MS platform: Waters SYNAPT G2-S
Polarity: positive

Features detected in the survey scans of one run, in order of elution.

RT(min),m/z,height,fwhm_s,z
16.78,424.201,1.7e2,17,-
16.78,658.508,1.5e2,10,-
16.80,181.170,4.2e2,6,-
16.80,280.096,1.6e2,12,-
16.80,445.082,1.6e2,7,-
16.81,837.231,4.4e2,8,1
16.81,368.422,3.4e2,27,-
16.81,327.199,1.5e2,16,-
16.83,540.157,1.6e2,22,-
16.85,363.374,2.2e2,10,-
16.86,375.096,2.6e2,8,-
16.86,453.205,1.5e2,10,-
16.88,490.051,2.4e2,28,-
16.88,361.129,2.1e2,9,-
16.90,297.041,2.8e2,16,-
16.92,708.131,4.9e2,7,-
16.92,332.354,2.5e2,20,-
16.92,358.066,2.0e2,8,-
16.92,195.185,1.6e2,38,-
16.92,578.121,1.6e2,9,-
16.92,440.174,1.6e2,9,-
16.92,332.891,1.5e2,10,-
16.93,488.507,3.7e2,13,-
16.93,291.994,2.1e2,8,-
16.93,332.967,2.0e2,8,-
16.93,423.473,1.9e2,15,-
16.93,286.310,1.8e2,16,-
16.93,181.172,1.5e2,6,-
16.96,800.251,4.4e2,9,-
16.96,240.231,3.8e2,36,-
16.96,632.113,3.3e2,6,-
16.96,542.563,2.9e2,14,-
16.96,520.133,1.8e2,9,-
16.96,417.126,1.6e2,11,-
16.98,516.535,4.6e2,8,-
16.98,297.046,2.9e2,17,-
16.98,570.453,1.8e2,17,-
17.00,282.046,3.9e2,5,-
17.00,593.436,3.2e2,13,-
17.00,346.344,2.8e2,15,-
17.00,788.892,2.7e2,15,1
17.01,783.135,3.0e2,10,-
17.01,165.113,2.3e2,8,-
17.03,237.078,1.6e2,11,-
17.03,231.248,1.5e2,8,-
17.05,346.308,1.8e2,7,-
17.06,531.530,2.3e2,25,-
17.06,803.233,2.2e2,9,-
17.06,403.413,1.7e2,15,-
17.08,460.475,4.7e2,6,-
17.08,430.087,2.7e2,12,-
17.08,343.990,2.3e2,8,-
17.08,403.107,2.1e2,75,-
17.08,663.444,1.8e2,6,-
17.08,637.465,1.5e2,38,-
17.10,258.279,3.7e2,16,-
17.10,690.195,2.6e2,21,-
17.10,615.453,1.9e2,25,-
17.10,577.367,1.6e2,8,-
17.10,126.055,1.5e2,33,-
17.12,223.063,1.7e2,27,-
17.12,277.102,1.7e2,6,-
17.13,363.369,4.4e2,24,-
17.13,528.510,4.2e2,31,-
17.13,836.244,3.6e2,13,-
17.13,520.139,2.0e2,7,-
17.13,214.250,2.0e2,21,-
17.13,153.138,1.9e2,9,-
17.13,409.184,1.8e2,11,-
17.13,332.961,1.7e2,7,-
17.13,209.200,1.7e2,10,-
17.15,283.049,3.3e2,8,-
17.15,637.301,3.3e2,13,-
17.15,663.453,3.0e2,11,-
17.15,129.138,1.9e2,20,-
17.17,221.081,2.2e2,7,-
17.17,209.010,2.1e2,29,-
17.17,286.310,1.6e2,14,-
17.18,500.480,3.6e2,37,-
17.18,430.439,3.2e2,16,-
17.18,291.992,2.0e2,10,-
17.18,615.183,1.6e2,14,-
17.23,401.215,4.7e2,10,-
17.23,129.103,3.3e2,6,-
17.23,178.873,3.2e2,14,-
17.23,332.306,2.9e2,42,-
17.23,125.107,2.4e2,14,-
17.23,552.628,2.2e2,11,-
17.23,526.425,1.8e2,14,-
17.23,756.238,1.7e2,9,-
17.25,363.309,1.7e2,16,-
17.25,373.184,1.7e2,14,-
17.26,417.032,4.1e2,4,-
17.26,615.452,2.5e2,7,-
17.28,360.382,2.5e2,6,-
17.28,400.982,2.2e2,8,-
17.28,577.123,2.2e2,59,-
17.28,785.226,1.8e2,11,-
17.28,268.975,1.6e2,10,-
17.30,837.231,3.6e2,7,-
17.30,530.520,2.9e2,11,-
17.30,474.464,2.8e2,9,-
17.30,306.306,2.7e2,21,-
17.30,512.410,2.1e2,20,-
17.30,409.180,1.7e2,9,-
17.32,614.170,4.0e2,11,-
17.32,335.339,3.6e2,25,-
17.32,242.284,3.5e2,7,-
17.32,460.472,3.3e2,9,-
17.32,422.469,3.2e2,27,-
17.33,688.183,2.8e2,7,-
17.33,615.950,2.2e2,15,-
17.33,783.130,1.9e2,6,-
17.33,520.136,1.6e2,24,-
17.35,389.093,2.8e2,24,-
17.35,634.106,2.6e2,48,-
17.35,283.046,2.5e2,30,-
17.35,332.940,2.0e2,12,-
17.35,453.205,1.6e2,15,-
17.35,213.847,1.5e2,7,-
17.37,542.559,2.4e2,18,-
17.38,633.103,3.7e2,15,-
17.38,326.966,3.1e2,12,-
17.38,297.046,3.0e2,5,-
17.38,693.179,2.1e2,11,-
17.38,261.131,1.7e2,8,-
17.40,394.439,2.4e2,21,-
17.40,332.302,2.3e2,13,-
17.40,345.151,1.8e2,10,-
17.42,783.145,3.2e2,10,-
17.42,268.979,2.0e2,4,-
17.42,167.154,1.5e2,11,-
17.44,402.403,2.4e2,15,-
17.45,709.119,2.7e2,12,-
17.45,324.985,2.5e2,9,-
17.45,332.971,1.6e2,11,-
17.47,199.180,3.4e2,4,-
17.47,472.448,2.8e2,8,-
17.47,342.018,2.3e2,14,-
17.47,784.147,2.0e2,14,-
17.50,170.129,4.4e2,22,-
17.50,332.359,2.2e2,23,-
17.50,286.307,1.8e2,8,-
17.50,635.409,1.7e2,32,-
17.52,593.436,1.5e2,18,-
17.53,401.215,4.3e2,22,-
17.53,725.227,2.8e2,23,-
17.53,571.597,2.3e2,13,-
17.53,326.963,2.2e2,14,-
17.53,346.309,1.8e2,8,-
17.53,144.927,1.7e2,37,-
17.53,502.491,1.6e2,14,-
17.57,312.361,3.7e2,15,-
17.57,133.063,3.5e2,20,-
17.57,500.483,3.0e2,14,-
17.57,283.172,2.1e2,17,-
17.57,615.176,2.0e2,50,-
17.58,178.873,4.5e2,50,-
17.58,327.380,3.4e2,7,-
17.58,519.133,3.1e2,9,-
17.58,321.130,2.9e2,50,-
17.58,343.991,1.8e2,33,-
17.60,242.282,2.9e2,26,-
17.60,402.095,1.7e2,9,-
17.60,804.236,1.7e2,14,-
17.60,231.249,1.6e2,7,-
17.62,389.091,2.5e2,31,-
17.62,240.233,2.4e2,10,-
17.64,258.281,1.8e2,10,-
17.64,332.957,1.5e2,8,-
17.65,209.152,3.1e2,8,-
17.65,709.128,2.3e2,57,1
17.65,725.518,2.1e2,15,-
17.65,501.484,2.0e2,11,-
17.67,663.451,1.8e2,15,-
17.67,503.331,1.7e2,15,-
17.69,158.979,1.7e2,13,-
17.69,214.251,1.6e2,8,-
17.70,727.226,2.3e2,17,-
17.70,146.165,2.2e2,15,-
17.70,460.480,2.1e2,9,-
17.72,212.238,3.7e2,17,-
17.72,209.172,3.0e2,16,-
17.72,788.889,1.8e2,35,-
17.72,144.102,1.8e2,74,-
17.72,557.093,1.7e2,40,-
17.72,332.307,1.7e2,6,-
17.74,552.630,2.3e2,22,-
17.74,126.022,2.1e2,10,-
17.74,665.581,1.8e2,10,-
17.77,528.513,4.4e2,28,-
17.77,632.113,4.4e2,8,-
17.77,539.160,3.4e2,27,-
17.77,101.950,2.0e2,24,-
17.78,371.059,3.2e2,13,-
17.78,342.016,2.6e2,13,-
17.80,836.242,2.8e2,9,-
17.80,637.968,2.1e2,10,-
17.80,332.948,1.6e2,6,-
17.82,782.151,3.9e2,9,-
